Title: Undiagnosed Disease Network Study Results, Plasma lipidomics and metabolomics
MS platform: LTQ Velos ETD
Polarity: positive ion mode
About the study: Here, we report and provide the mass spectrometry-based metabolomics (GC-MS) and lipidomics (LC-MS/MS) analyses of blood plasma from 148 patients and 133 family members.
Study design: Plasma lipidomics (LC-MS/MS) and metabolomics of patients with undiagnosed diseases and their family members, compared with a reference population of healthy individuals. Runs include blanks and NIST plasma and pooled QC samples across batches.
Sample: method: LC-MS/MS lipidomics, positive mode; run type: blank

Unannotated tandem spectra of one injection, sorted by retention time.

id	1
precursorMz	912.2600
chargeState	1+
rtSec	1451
Ion m/z|Int.
356.1274|30
357.1113|62
358.0949|36
359.0910|27
429.1263|24
430.1762|44
431.1808|100
432.1454|84
433.1260|69
434.1258|29

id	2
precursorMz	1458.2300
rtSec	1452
Ion m/z|Int.
1159.2219|9
1233.1958|13
1247.2351|24
1261.3105|10
1321.1528|30
1335.1600|100
1351.2417|26
1409.2551|26
1423.3196|17
1425.1445|10

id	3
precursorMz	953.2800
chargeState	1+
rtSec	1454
Ion m/z|Int.
149.0439|69
225.0426|40
281.0515|100
299.0604|49
341.0157|73
355.0688|89
356.0696|44
359.0262|84
360.0305|43
416.0342|40

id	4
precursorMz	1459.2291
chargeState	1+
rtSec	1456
Ion m/z|Int.
1012.9786|29
1235.2209|57
1249.1844|59
1262.2885|37
1323.3102|100
1337.2377|54
1353.1754|30
1411.2400|89
1425.1224|36
1427.3651|31

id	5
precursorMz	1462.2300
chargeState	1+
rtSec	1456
Ion m/z|Int.
1236.2072|27
1249.2694|25
1251.2496|41
1264.7283|24
1325.0996|79
1326.1685|27
1338.6675|56
1339.5244|45
1413.3123|100
1429.1248|37

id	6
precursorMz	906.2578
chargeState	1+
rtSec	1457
Ion m/z|Int.
149.0447|44
221.0840|62
225.0426|38
239.0945|28
281.0505|38
299.0613|41
341.0172|58
355.0694|100
359.0278|73
429.0880|30

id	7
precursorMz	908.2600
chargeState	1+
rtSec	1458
Ion m/z|Int.
149.0446|75
221.0839|88
225.0425|62
281.0503|47
299.0609|45
341.0172|64
355.0691|100
356.0705|45
357.0672|53
359.0276|73

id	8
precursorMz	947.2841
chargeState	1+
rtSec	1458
Ion m/z|Int.
311.3851|48
393.2766|46
787.5707|40
796.9680|70
817.8104|46
887.6671|53
906.8101|47
930.0493|100
931.7798|39
936.8279|46

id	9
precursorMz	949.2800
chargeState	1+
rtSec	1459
Ion m/z|Int.
547.2764|33
609.6222|32
634.3776|100
752.4092|33
769.4438|37
821.4459|34
913.8607|37
914.7999|53
921.6218|48
931.9711|65

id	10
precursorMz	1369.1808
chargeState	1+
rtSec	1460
Ion m/z|Int.
1249.0071|28
1336.5144|27
1337.1858|100
1353.1554|7

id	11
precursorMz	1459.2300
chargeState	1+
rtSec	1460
Ion m/z|Int.
1234.1884|21
1247.2573|13
1248.2344|31
1321.5026|13
1322.1776|49
1335.4402|29
1336.2115|100
1352.1539|31
1410.0336|42
1426.2305|15

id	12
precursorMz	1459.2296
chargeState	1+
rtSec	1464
Ion m/z|Int.
1147.1183|31
1162.1820|24
1236.3314|44
1250.2303|53
1324.2874|83
1337.4424|33
1338.2850|100
1412.4363|88
1425.8141|63
1428.0417|24

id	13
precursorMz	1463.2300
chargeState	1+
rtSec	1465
Ion m/z|Int.
1237.8976|17
1251.3586|51
1325.2161|17
1326.1802|80
1340.3688|31
1414.3003|100
1427.8687|60
1428.6223|19
1429.4515|20
1430.3329|27

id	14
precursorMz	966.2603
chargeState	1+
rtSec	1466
Ion m/z|Int.
149.0448|78
221.0843|82
225.0428|58
281.0507|89
285.0092|36
299.0614|94
341.0176|78
355.0696|100
359.0279|93
415.0363|52

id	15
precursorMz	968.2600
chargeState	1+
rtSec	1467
Ion m/z|Int.
149.0446|100
221.0841|95
225.0426|67
239.0943|38
281.0505|86
299.0612|98
341.0171|75
355.0695|91
359.0277|83
415.0355|40

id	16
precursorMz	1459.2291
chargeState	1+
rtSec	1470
Ion m/z|Int.
1161.2329|21
1175.0205|19
1235.2081|43
1249.1387|77
1322.2858|18
1323.1941|72
1336.4058|35
1337.2798|38
1411.0474|100
1425.3206|61

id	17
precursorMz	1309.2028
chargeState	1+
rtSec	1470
Ion m/z|Int.
1100.1808|7
1114.2413|6
1187.2939|6
1188.2272|28
1276.1456|100
1292.2174|10

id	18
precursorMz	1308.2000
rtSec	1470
Ion m/z|Int.
1099.1128|9
1113.1387|7
1187.0607|33
1275.0806|100
1291.0854|11

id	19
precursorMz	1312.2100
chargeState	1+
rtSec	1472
Ion m/z|Int.
1103.1554|6
1190.2170|7
1191.2161|25
1279.1731|100
1294.7548|9
1295.4216|13

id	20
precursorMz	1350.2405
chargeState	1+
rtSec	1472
Ion m/z|Int.
428.8562|48
560.7230|47
1127.3677|80
1175.3157|100
1263.0939|94
1293.7034|85
1307.3777|65
1312.5612|46
1329.3529|67
1334.9259|44

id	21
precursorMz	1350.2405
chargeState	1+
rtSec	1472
Ion m/z|Int.
644.3497|60
830.4092|47
925.8606|46
943.1284|60
1174.3286|80
1243.2651|62
1261.6045|52
1262.2943|44
1331.5509|100
1333.0107|66

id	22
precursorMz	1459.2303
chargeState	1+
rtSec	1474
Ion m/z|Int.
1160.1713|5
1234.2672|8
1247.9729|29
1322.1187|25
1335.9905|100
1336.8899|5
1352.0332|23
1410.2379|16
1424.0168|30
1426.0851|12

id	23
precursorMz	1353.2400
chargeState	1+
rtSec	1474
Ion m/z|Int.
341.1132|71
355.0902|66
444.9622|100
1249.1729|78
1264.7969|96
1265.4937|80
1293.7694|84
1304.6548|67
1317.9097|93
1335.4155|88

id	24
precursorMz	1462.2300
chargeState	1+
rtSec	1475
Ion m/z|Int.
704.6412|22
1177.1934|37
1251.0481|63
1325.2185|100
1338.3813|57
1339.4349|58
1411.3773|26
1413.2083|66
1427.5117|37
1462.2168|46

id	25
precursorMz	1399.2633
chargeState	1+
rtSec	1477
Ion m/z|Int.
1101.0875|15
1174.8011|23
1188.2234|13
1189.1244|43
1263.2008|23
1276.4703|45
1277.2128|100
1292.4279|15
1293.1885|50
1351.1232|25

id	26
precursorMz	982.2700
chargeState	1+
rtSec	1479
Ion m/z|Int.
149.0447|96
221.0842|100
225.0427|69
239.0946|43
281.0505|79
299.0612|92
341.0175|62
355.0695|81
359.0278|72
360.0284|36

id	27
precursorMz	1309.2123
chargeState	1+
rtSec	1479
Ion m/z|Int.
1100.9575|19
1115.2394|12
1188.2791|13
1189.2015|68
1203.1321|7
1275.7056|6
1277.1409|100
1292.0420|7
1293.1525|48

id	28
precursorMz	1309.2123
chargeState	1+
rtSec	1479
Ion m/z|Int.
1099.2822|4
1100.0747|18
1114.1951|9
1187.0355|9
1188.1180|65
1202.1268|9
1276.0873|100
1292.0806|43

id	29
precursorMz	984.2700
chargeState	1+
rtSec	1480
Ion m/z|Int.
149.0446|100
221.0842|96
225.0428|49
281.0505|63
299.0610|64
301.0581|52
341.0172|46
355.0691|51
357.0667|65
361.0256|65

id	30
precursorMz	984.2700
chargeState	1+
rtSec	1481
Ion m/z|Int.
281.0583|50
283.0875|47
357.1562|43
429.1320|58
430.1578|51
431.1286|100
432.1264|45
505.2045|81
506.2191|42
507.1920|38

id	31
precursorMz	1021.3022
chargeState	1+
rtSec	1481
Ion m/z|Int.
283.2422|71
352.2145|41
457.4201|60
485.7441|59
553.3226|42
675.5801|42
801.6455|95
937.9323|75
961.4523|52
1003.1325|100

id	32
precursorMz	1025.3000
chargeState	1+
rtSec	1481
Ion m/z|Int.
330.3925|70
536.1001|47
619.2684|74
666.4317|43
741.7798|45
774.9040|48
937.0082|55
966.0045|100
997.9912|95
1007.2076|76

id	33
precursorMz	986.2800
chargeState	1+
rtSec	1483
Ion m/z|Int.
282.0317|39
283.0425|74
357.0556|55
430.0934|39
431.1039|100
432.1861|79
433.1226|79
505.1346|65
506.1133|73
507.1304|80

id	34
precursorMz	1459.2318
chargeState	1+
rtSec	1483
Ion m/z|Int.
1248.0906|33
1262.2572|29
1322.1632|22
1335.4889|31
1336.2349|100
1351.9501|28
1410.0930|22
1423.5396|15
1424.2432|54
1426.1774|11

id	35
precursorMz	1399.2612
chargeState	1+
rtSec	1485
Ion m/z|Int.
1175.1619|13
1189.2158|34
1263.2173|26
1276.6278|41
1277.3058|100
1292.6826|10
1293.4398|33
1351.2325|30
1365.3048|20
1367.2318|12

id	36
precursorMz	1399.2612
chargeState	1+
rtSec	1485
Ion m/z|Int.
1100.3553|10
1188.3286|26
1262.4844|12
1275.7184|28
1276.3470|100
1291.7424|12
1292.4543|18
1350.2526|31
1363.8823|11
1364.4989|11

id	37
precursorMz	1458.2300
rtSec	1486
Ion m/z|Int.
1173.1326|8
1233.1652|7
1247.0986|33
1261.2430|15
1321.1067|20
1335.1199|100
1351.2150|20
1409.1592|22
1422.4974|11
1423.2678|28

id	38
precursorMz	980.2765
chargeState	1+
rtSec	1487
Ion m/z|Int.
149.0446|78
221.0839|88
225.0425|64
281.0504|83
285.0087|33
299.0609|91
341.0170|76
355.0691|100
359.0276|87
415.0357|50

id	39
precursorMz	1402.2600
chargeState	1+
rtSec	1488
Ion m/z|Int.
1190.6029|18
1191.3080|28
1265.2356|21
1277.1945|15
1278.6564|59
1279.3646|100
1294.4613|17
1295.3402|30
1353.4170|22
1367.4476|18

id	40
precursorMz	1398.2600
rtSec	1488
Ion m/z|Int.
1099.1625|10
1113.3357|9
1187.1410|30
1261.2863|14
1275.2061|100
1290.5227|7
1291.2725|18
1349.4318|11
1363.4969|14
1365.3334|7

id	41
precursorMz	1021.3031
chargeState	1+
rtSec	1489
Ion m/z|Int.
395.3499|55
565.6888|67
753.7935|48
765.6402|51
833.2466|46
907.6279|45
960.8829|100
962.1011|40
989.7482|39
1003.6743|95

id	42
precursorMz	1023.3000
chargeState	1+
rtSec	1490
Ion m/z|Int.
747.0677|32
766.8040|37
774.5743|37
958.6599|33
962.6846|36
965.9195|47
979.6463|46
987.7474|39
1004.8757|83
1006.2722|100

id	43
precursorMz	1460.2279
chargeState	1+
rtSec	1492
Ion m/z|Int.
849.9409|31
1250.2563|54
1335.9760|100
1337.2211|99
1353.4615|34
1370.2970|31
1402.5367|35
1410.2053|28
1424.2900|36
1445.4138|38

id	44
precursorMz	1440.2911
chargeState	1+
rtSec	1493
Ion m/z|Int.
1085.6470|31
1125.1353|24
1207.2562|34
1309.1063|25
1353.1343|53
1383.9366|31
1405.0073|53
1422.7983|100
1423.6692|48
1432.0514|32

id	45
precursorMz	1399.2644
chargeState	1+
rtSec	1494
Ion m/z|Int.
1101.2490|9
1175.1852|8
1189.2157|31
1263.1868|13
1275.2637|8
1276.3621|27
1277.1647|100
1293.0614|39
1351.2384|16
1365.3345|17

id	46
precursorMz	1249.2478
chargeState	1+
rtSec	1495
Ion m/z|Int.
1041.2565|12
1055.3687|10
1128.4886|10
1129.2980|34
1143.3434|10
1217.2351|100
1232.2113|5
1233.3020|21

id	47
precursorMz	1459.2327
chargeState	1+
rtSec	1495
Ion m/z|Int.
1248.2076|18
1262.2874|8
1322.3041|11
1336.0774|100
1351.2125|7
1352.1267|28
1410.1777|9
1424.0682|18
1441.3790|7
1442.2791|8

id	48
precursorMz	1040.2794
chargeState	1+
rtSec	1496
Ion m/z|Int.
149.0446|67
221.0841|68
225.0428|52
281.0506|60
285.0087|40
299.0610|71
341.0171|41
355.0694|100
356.0701|42
359.0275|53

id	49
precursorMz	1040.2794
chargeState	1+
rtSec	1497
Ion m/z|Int.
149.0446|52
221.0840|69
225.0425|43
239.0944|30
281.0505|61
285.0090|34
299.0612|70
341.0173|44
355.0694|100
359.0277|52

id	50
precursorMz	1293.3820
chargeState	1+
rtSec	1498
Ion m/z|Int.
281.0312|62
341.0927|55
355.0605|87
357.2006|47
371.1817|100
372.2015|49
429.0465|57
445.2029|50
447.2102|47
1206.1495|64

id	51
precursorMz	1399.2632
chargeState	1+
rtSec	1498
Ion m/z|Int.
1100.2504|13
1187.2606|12
1188.2454|31
1262.3177|14
1275.2903|55
1276.3650|100
1290.5813|10
1292.3044|43
1350.4211|23
1364.2885|24

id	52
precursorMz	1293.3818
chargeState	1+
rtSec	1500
Ion m/z|Int.
341.0458|55
355.1245|96
371.1802|70
429.1387|63
430.0938|32
445.1574|100
446.2495|40
503.1942|37
1205.1273|40
1276.0095|35

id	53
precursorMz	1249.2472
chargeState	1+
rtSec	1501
Ion m/z|Int.
1040.2386|15
1054.3428|17
1127.2559|13
1128.2167|49
1142.4792|11
1161.1927|11
1215.7467|47
1216.3853|100
1231.1693|15
1232.3593|41

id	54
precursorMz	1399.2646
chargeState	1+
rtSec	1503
Ion m/z|Int.
1189.3589|10
1190.2946|11
1277.5320|36
1278.3572|100
1292.2485|10
1294.2938|30
1312.8373|12
1365.5829|10
1366.3872|25
1383.3585|10

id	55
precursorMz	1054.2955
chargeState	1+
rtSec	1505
Ion m/z|Int.
149.0447|56
221.0841|75
225.0426|48
281.0505|62
285.0090|34
299.0612|63
341.0173|47
355.0695|100
359.0278|53
415.0359|34

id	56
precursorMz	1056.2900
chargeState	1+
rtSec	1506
Ion m/z|Int.
149.0447|88
221.0841|95
225.0427|65
239.0945|43
281.0505|74
299.0612|78
341.0170|44
355.0694|100
356.0701|42
359.0278|53

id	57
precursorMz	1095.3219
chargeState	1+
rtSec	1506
Ion m/z|Int.
694.6159|27
865.0310|28
1028.7362|33
1036.1624|95
1037.2275|67
1039.0532|28
1051.0321|41
1076.5516|38
1078.1552|80
1079.3273|100

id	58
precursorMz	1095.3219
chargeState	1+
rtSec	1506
Ion m/z|Int.
309.2961|35
509.7239|39
965.9448|45
1010.5077|38
1021.1341|44
1035.2062|62
1058.9895|80
1075.8713|100
1077.0087|85
1077.8984|100

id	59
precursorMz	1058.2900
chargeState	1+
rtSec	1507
Ion m/z|Int.
149.0446|100
221.0840|99
225.0424|65
239.0944|42
281.0504|66
299.0609|65
301.0581|44
355.0699|84
356.0697|55
357.0671|75

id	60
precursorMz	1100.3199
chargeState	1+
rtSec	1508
Ion m/z|Int.
341.1668|24
355.2241|52
429.1750|42
563.1954|24
993.3969|21
1012.2323|22
1040.1057|34
1055.1799|22
1081.4521|91
1082.5856|100

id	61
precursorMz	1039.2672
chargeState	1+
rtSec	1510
Ion m/z|Int.
951.2123|21
952.2827|16
976.9478|16
979.0861|23
980.1143|24
981.7659|21
985.9641|26
1003.8134|25
1020.8961|100
1022.0023|75

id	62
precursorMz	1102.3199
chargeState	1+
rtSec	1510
Ion m/z|Int.
149.0446|94
221.0836|74
225.0423|87
281.0513|85
285.0089|55
299.0606|100
341.0211|46
355.0686|93
356.0701|42
359.0285|68

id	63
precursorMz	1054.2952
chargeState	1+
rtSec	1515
Ion m/z|Int.
149.0445|88
221.0839|90
225.0424|82
281.0507|70
285.0092|42
299.0612|86
341.0177|42
355.0697|100
356.0708|60
359.0280|71

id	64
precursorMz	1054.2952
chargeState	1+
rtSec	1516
Ion m/z|Int.
149.0447|49
221.0840|68
225.0425|54
281.0505|52
285.0087|33
299.0610|62
341.0175|39
355.0692|100
359.0277|50
415.0374|29

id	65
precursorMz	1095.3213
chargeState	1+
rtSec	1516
Ion m/z|Int.
749.3096|62
823.6395|53
937.9471|75
942.0148|54
1011.2344|100
1035.7227|74
1066.2247|62
1076.8879|68
1078.3877|92
1079.0753|79

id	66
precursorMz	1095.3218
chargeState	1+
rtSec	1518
Ion m/z|Int.
1010.1424|38
1035.8053|27
1036.9769|40
1038.2334|30
1051.7515|29
1059.3918|35
1075.2432|33
1076.1024|99
1077.0798|53
1078.1174|100

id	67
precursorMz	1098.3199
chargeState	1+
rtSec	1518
Ion m/z|Int.
877.1664|28
1010.4551|26
1011.3668|40
1035.8770|23
1038.1301|33
1039.0778|17
1039.9037|19
1068.8672|17
1080.0525|100
1081.1598|60

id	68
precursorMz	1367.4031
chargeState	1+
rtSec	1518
Ion m/z|Int.
355.0803|57
356.1270|34
371.1660|59
372.1572|30
429.1686|72
430.1022|35
445.1350|100
1261.2623|39
1349.2798|30
1350.2764|40

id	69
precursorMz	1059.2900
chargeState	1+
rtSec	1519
Ion m/z|Int.
355.0435|82
356.0437|67
357.1447|100
358.0947|59
359.0229|34
430.1980|34
431.1329|52
506.1340|45
1040.8969|57
1042.0443|75

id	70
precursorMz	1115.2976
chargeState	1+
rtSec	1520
Ion m/z|Int.
149.0448|83
221.0842|94
225.0428|62
281.0509|76
285.0097|43
299.0612|75
341.0175|62
355.0695|100
356.0707|42
359.0277|69

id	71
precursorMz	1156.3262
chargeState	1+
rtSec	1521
Ion m/z|Int.
1076.9899|19
1095.1494|16
1097.2170|40
1099.4678|28
1114.1307|17
1115.0541|17
1121.0642|22
1139.1770|100
1140.2032|58
1143.7960|19

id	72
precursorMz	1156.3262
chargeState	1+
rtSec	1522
Ion m/z|Int.
844.0478|30
1024.2440|21
1068.2549|18
1071.7035|32
1096.1802|95
1097.2778|32
1098.2520|30
1120.6445|31
1138.0702|100
1139.1614|81

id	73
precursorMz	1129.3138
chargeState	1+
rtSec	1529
Ion m/z|Int.
149.0446|95
221.0840|100
225.0425|76
239.0944|54
281.0504|69
285.0089|41
299.0612|70
341.0171|57
355.0693|94
359.0276|68

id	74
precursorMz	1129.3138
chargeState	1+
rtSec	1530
Ion m/z|Int.
149.0446|85
221.0841|100
225.0426|74
281.0505|69
285.0090|45
299.0612|75
341.0172|65
355.0694|96
356.0699|45
359.0278|77

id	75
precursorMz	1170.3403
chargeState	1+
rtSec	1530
Ion m/z|Int.
705.7033|50
805.5482|37
1021.6055|57
1084.6146|50
1113.6019|43
1115.8330|91
1124.7681|51
1128.6320|54
1146.3138|47
1153.7380|100

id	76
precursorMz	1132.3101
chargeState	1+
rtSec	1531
Ion m/z|Int.
149.0445|95
221.0839|100
225.0426|87
281.0503|64
299.0609|57
355.0697|50
356.0701|46
357.0676|50
359.0277|50
361.0262|44

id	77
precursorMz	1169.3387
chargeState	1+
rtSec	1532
Ion m/z|Int.
637.6372|73
825.5232|67
1050.7534|69
1064.8053|26
1096.9656|89
1125.7217|40
1128.6317|30
1132.6686|100

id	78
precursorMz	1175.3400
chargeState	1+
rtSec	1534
Ion m/z|Int.
281.1368|63
309.2659|35
341.0759|29
342.0418|33
355.1829|100
429.2092|42
1136.1080|31
1156.6342|89
1157.6299|71
1162.8724|29

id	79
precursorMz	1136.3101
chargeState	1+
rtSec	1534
Ion m/z|Int.
355.1342|35
356.0983|36
357.0787|90
358.1029|77
359.1295|69
431.1663|100
432.1258|78
433.1541|85
434.1821|61
1119.3815|36

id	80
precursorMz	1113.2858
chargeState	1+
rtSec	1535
Ion m/z|Int.
1026.1577|28
1029.0990|18
1054.1304|44
1067.7332|22
1075.1000|32
1076.0835|100
1077.0833|71
1078.3717|21
1096.0729|79
1096.9474|50

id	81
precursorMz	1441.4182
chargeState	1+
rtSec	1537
Ion m/z|Int.
341.0728|58
355.1975|100
356.1456|51
371.2420|78
429.1394|79
445.0911|76
1247.4653|65
1335.3322|80
1354.0679|97
1423.4043|93

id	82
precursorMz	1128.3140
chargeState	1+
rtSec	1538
Ion m/z|Int.
149.0447|85
221.0841|99
225.0427|73
281.0506|68
285.0094|52
299.0609|73
341.0169|62
355.0691|100
356.0701|45
359.0275|82

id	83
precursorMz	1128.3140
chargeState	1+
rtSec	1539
Ion m/z|Int.
149.0447|65
221.0840|89
225.0425|60
239.0944|35
281.0505|59
285.0088|38
299.0612|69
341.0172|61
355.0694|100
359.0277|74

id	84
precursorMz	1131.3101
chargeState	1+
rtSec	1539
Ion m/z|Int.
149.0447|100
221.0839|99
225.0428|78
281.0506|62
299.0609|62
341.0166|46
355.0695|72
356.0691|54
357.0665|42
359.0280|61

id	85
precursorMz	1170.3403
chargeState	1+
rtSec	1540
Ion m/z|Int.
708.7195|49
851.8735|64
895.8911|77
918.8000|94
1111.9513|87
1121.2131|51
1134.7084|63
1147.4581|47
1154.1152|90
1154.8574|100

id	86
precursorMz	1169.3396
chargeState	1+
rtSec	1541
Ion m/z|Int.
617.0294|26
942.0115|35
985.7919|37
1036.9713|44
1112.8809|32
1116.6255|35
1122.0552|67
1132.4752|42
1151.0480|97
1151.9641|100

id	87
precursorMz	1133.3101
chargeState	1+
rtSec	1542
Ion m/z|Int.
149.0447|100
221.0844|82
223.0806|44
225.0430|74
239.0946|48
355.0702|58
356.0682|49
357.0685|46
361.0259|47
1044.8052|51

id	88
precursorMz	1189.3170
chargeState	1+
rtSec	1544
Ion m/z|Int.
281.0604|63
341.1060|41
355.2061|85
356.1784|37
429.1310|100
430.1602|69
431.1596|49
503.2454|55
504.2208|35
505.2377|34

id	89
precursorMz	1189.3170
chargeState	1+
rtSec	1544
Ion m/z|Int.
281.0266|56
341.0098|48
342.0751|18
355.0708|75
356.0793|30
429.0961|100
430.1769|66
503.1402|50
504.1053|32
1170.8046|15

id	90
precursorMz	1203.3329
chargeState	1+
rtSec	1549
Ion m/z|Int.
149.0446|100
221.0840|98
225.0427|86
239.0946|49
281.0504|71
285.0089|44
299.0609|86
341.0173|62
355.0696|76
359.0278|77

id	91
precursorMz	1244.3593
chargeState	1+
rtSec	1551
Ion m/z|Int.
783.5437|12
1070.2104|10
1181.7804|9
1186.0317|10
1201.6921|17
1208.9384|8
1209.7938|14
1213.9489|8
1227.1115|100
1228.1674|26

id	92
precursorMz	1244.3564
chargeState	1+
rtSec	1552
Ion m/z|Int.
387.3307|42
888.5581|44
1193.9729|62
1198.2194|81
1200.4674|68
1206.9819|100
1212.7386|43
1214.5516|52
1225.8545|72
1226.6145|91

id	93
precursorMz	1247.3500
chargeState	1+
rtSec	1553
Ion m/z|Int.
431.1806|65
789.6321|91
960.7965|100
987.7071|60
1022.8182|64
1184.7921|68
1185.6570|76
1227.0554|62
1235.6613|66
1239.5046|95

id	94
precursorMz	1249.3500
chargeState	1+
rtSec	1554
Ion m/z|Int.
281.2088|58
355.1349|64
490.0996|42
835.8902|52
876.5859|49
1188.9027|100
1191.8447|39
1230.5100|48
1231.2438|49
1234.8900|50

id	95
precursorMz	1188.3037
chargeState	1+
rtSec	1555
Ion m/z|Int.
1007.1123|13
1019.7414|16
1055.0365|15
1128.9337|31
1144.1951|20
1153.3595|20
1160.9496|15
1170.9426|100
1171.8766|93
1172.9592|15

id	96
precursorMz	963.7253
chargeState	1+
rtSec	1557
Ion m/z|Int.
291.2697|25
347.3531|18
655.6391|100
945.9819|27
946.9812|6

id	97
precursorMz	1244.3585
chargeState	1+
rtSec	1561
Ion m/z|Int.
710.6503|26
930.5973|31
1055.0011|30
1194.8212|42
1196.9523|28
1204.6420|43
1206.6422|38
1214.9338|27
1228.5548|100
1234.7225|29

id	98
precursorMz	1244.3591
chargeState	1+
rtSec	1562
Ion m/z|Int.
654.7254|46
764.2148|34
911.0502|46
1126.2859|25
1144.8016|33
1187.2756|50
1212.9218|36
1227.1610|43
1228.2078|100
1230.0874|40

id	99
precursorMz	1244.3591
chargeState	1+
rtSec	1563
Ion m/z|Int.
895.7695|19
1095.6199|17
1111.8630|23
1113.2643|16
1158.0334|20
1186.4828|34
1206.7550|15
1209.1442|16
1226.2811|100
1227.0797|46

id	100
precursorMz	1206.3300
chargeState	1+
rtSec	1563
Ion m/z|Int.
281.1689|35
341.0010|28
355.2670|47
356.1000|42
357.1230|47
429.1455|57
430.1654|43
431.1179|100
432.1929|38
505.2537|35

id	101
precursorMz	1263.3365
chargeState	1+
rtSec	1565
Ion m/z|Int.
281.0621|43
341.0570|42
355.1060|100
356.1055|47
357.1401|22
429.1006|95
430.1578|44
431.1454|30
503.2924|40
505.1893|22

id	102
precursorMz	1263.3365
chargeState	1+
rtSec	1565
Ion m/z|Int.
281.0169|38
282.0319|14
341.0759|29
355.0611|100
356.1779|34
429.1259|79
430.1900|42
503.2169|38
504.1472|23
1244.9177|22

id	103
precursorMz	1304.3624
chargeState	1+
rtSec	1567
Ion m/z|Int.
986.7314|9
1124.2045|11
1245.0687|10
1247.2715|13
1260.6251|14
1269.0983|14
1269.9696|13
1287.0095|71
1288.0969|69
1304.3789|100

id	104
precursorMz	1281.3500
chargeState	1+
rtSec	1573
Ion m/z|Int.
281.0826|59
355.1848|98
356.1471|62
357.1206|100
358.1091|48
429.1999|74
431.2292|70
432.1522|60
504.2311|50
505.1719|53

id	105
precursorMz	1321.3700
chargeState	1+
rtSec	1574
Ion m/z|Int.
993.2725|24
1083.3815|25
1233.4012|29
1255.5656|23
1261.1378|32
1279.5865|51
1284.4875|33
1287.8225|100
1292.4838|39
1303.9053|39

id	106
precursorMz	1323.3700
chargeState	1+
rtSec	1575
Ion m/z|Int.
976.6522|46
1043.3130|42
1192.8734|73
1235.0881|67
1238.3571|54
1265.1254|42
1267.3417|56
1269.2308|100
1292.6376|73
1315.9836|37

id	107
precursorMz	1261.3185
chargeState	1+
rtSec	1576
Ion m/z|Int.
96.9392|45
129.8248|43
137.9415|43
235.8912|46
300.1026|43
502.8963|42
654.1077|41
719.9085|45
738.7610|53
1243.8433|100

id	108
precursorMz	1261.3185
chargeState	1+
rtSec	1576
Ion m/z|Int.
849.9384|11
1202.1688|22
1202.9523|17
1204.0980|16
1205.2668|15
1209.1300|10
1224.1877|13
1226.3488|12
1244.2357|100
1245.2637|39

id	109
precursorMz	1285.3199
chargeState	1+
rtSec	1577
Ion m/z|Int.
357.1576|100
358.2145|84
433.2183|59
507.1384|65
1267.1283|76
1268.2167|94

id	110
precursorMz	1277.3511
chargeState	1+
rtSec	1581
Ion m/z|Int.
281.0187|50
282.0728|17
341.0706|37
355.0897|96
356.1012|43
429.0707|100
430.1095|42
503.1855|44
504.1461|36
1260.2623|32

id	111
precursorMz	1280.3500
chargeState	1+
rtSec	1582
Ion m/z|Int.
343.1138|43
355.1108|100
356.1377|61
357.1398|89
429.1567|54
430.0521|40
431.1789|46
505.2026|48
506.2596|35
1262.5364|35

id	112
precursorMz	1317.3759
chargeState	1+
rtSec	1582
Ion m/z|Int.
1132.7435|21
1163.6991|20
1234.6428|32
1248.6617|21
1256.8334|26
1259.1753|48
1262.4122|24
1271.8357|20
1301.2993|100
1302.2504|35

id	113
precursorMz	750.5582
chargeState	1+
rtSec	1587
Ion m/z|Int.
479.5013|20
507.5566|14
665.1769|9
690.0058|18
690.6982|14
692.4440|10
714.8443|10
731.6932|35
732.7745|100
733.6675|17

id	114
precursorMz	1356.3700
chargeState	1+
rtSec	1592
Ion m/z|Int.
343.0727|43
355.1036|74
356.1046|76
357.1766|100
429.1817|76
430.1302|66
431.1054|95
432.1466|47
433.1987|36
1339.3698|34

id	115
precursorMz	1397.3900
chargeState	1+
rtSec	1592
Ion m/z|Int.
1144.9982|57
1253.5664|43
1283.7196|51
1312.6544|56
1336.8269|60
1337.5529|53
1362.3236|66
1378.3236|47
1379.2598|100
1380.0226|49

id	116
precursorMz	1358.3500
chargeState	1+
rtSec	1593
Ion m/z|Int.
343.0704|63
355.0870|77
356.1434|62
357.0632|98
358.0430|72
359.1197|71
429.0637|61
430.2209|69
431.1468|100
432.0750|86

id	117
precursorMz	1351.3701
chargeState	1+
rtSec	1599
Ion m/z|Int.
281.1162|17
325.0444|22
341.1193|48
355.1727|75
356.0991|27
429.2072|100
430.1489|37
503.2382|38
504.2018|22
1334.0933|14

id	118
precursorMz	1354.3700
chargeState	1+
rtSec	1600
Ion m/z|Int.
281.1242|40
341.1425|56
343.0649|41
355.0726|100
356.1564|71
357.0623|79
429.1353|75
430.1497|91
431.2078|100
432.2898|44
